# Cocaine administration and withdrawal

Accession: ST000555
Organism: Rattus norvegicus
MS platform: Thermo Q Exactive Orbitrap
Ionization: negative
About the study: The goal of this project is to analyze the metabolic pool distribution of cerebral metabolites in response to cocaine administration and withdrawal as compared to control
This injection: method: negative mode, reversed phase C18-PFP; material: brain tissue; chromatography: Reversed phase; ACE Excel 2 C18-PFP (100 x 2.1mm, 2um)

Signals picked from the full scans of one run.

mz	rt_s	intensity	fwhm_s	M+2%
797.4	373	9.9e3	4	-
982.2	373	9.5e3	4	-
966.7	373	8.4e3	5	-
842.0	373	7.3e3	3	-
870.6	373	3.3e4	4	-
917.4	373	3.1e4	5	-
894.1	373	2.3e4	4	-
855.5	373	2.3e4	12	-
425.4	373	1.2e4	2	-
969.2	373	1.2e4	5	-
880.7	373	1.0e4	5	-
666.5	373	1.0e4	5	-
729.8	373	9.0e3	5	-
986.7	373	8.9e3	3	-
922.4	373	7.3e3	7	-
991.3	373	7.3e3	4	-
442.4	373	6.7e3	2	-
947.2	373	6.5e3	4	-
596.5	373	6.3e3	4	-
907.2	373	6.0e3	4	-
870.2	374	2.5e4	8	-
977.8	374	2.3e4	10	-
955.1	374	2.2e4	4	-
919.3	374	1.4e4	6	-
976.7	374	1.3e4	6	-
951.0	374	9.1e3	6	-
938.0	374	7.7e3	5	-
639.5	374	7.5e3	5	-
949.8	374	7.2e3	4	-
905.7	374	6.7e3	6	-
892.4	374	2.8e4	4	-
956.2	374	2.5e4	3	-
830.6	374	2.4e4	10	-
912.6	374	1.6e4	4	-
844.7	374	1.2e4	4	-
952.0	374	1.2e4	3	-
822.2	374	1.1e4	3	-
611.1	374	9.0e3	4	-
667.6	374	9.0e3	4	-
994.0	374	8.8e3	4	-
742.1	374	7.7e3	4	-
840.5	374	7.5e3	3	-
958.0	375	3.7e4	5	-
980.1	375	2.6e4	3	-
398.9	375	1.3e4	3	-
976.1	375	1.2e4	4	-
983.6	375	1.1e4	3	-
771.1	375	9.2e3	4	-
967.8	375	8.9e3	4	-
961.3	375	8.9e3	3	-
806.0	375	8.8e3	5	-
943.5	375	8.8e3	4	-
992.8	375	8.6e3	10	-
782.7	375	8.3e3	4	-
730.5	375	8.2e3	2	-
973.2	375	8.1e3	3	-
990.2	375	8.1e3	4	-
935.1	375	7.8e3	6	-
356.9	375	7.3e3	5	-
354.8	375	7.2e3	4	-
688.6	375	6.9e3	4	-
784.9	375	6.6e3	7	-
940.0	375	2.0e4	18	-
998.4	375	1.7e4	2	-
923.9	375	1.4e4	2	-
637.4	375	1.4e4	3	-
909.5	375	1.1e4	2	-
731.4	375	1.0e4	3	-
963.6	375	1.0e4	4	-
945.1	375	9.9e3	7	-
987.2	375	9.4e3	4	-
391.9	375	7.8e3	3	-
372.6	375	7.2e3	6	-
799.8	375	5.9e3	4	-
862.7	376	1.9e4	3	-
962.0	376	9.0e3	4	-
206.8	376	7.0e3	8	-
843.9	376	6.3e3	1	-
747.8	376	5.8e3	3	-
272.8	376	2.2e4	6	-
264.6	376	1.2e4	6	-
930.8	376	1.2e4	3	-
167.0	376	1.1e4	8	-
971.5	376	8.6e3	6	-
699.9	376	8.2e3	5	-
741.5	376	7.6e3	4	-
996.2	376	6.5e3	4	-
506.4	376	6.3e3	16	-
356.7	376	3.5e4	6	-
250.7	376	2.7e4	6	-
484.6	376	2.7e4	5	-
334.7	376	2.6e4	5	-
378.8	376	1.4e4	5	-
370.8	376	1.3e4	4	-
612.9	376	9.9e3	4	-
286.9	376	8.8e3	5	-
389.8	376	8.0e3	4	-
189.0	376	7.7e3	7	-
367.5	376	7.5e3	2	-
431.8	376	7.1e3	4	-
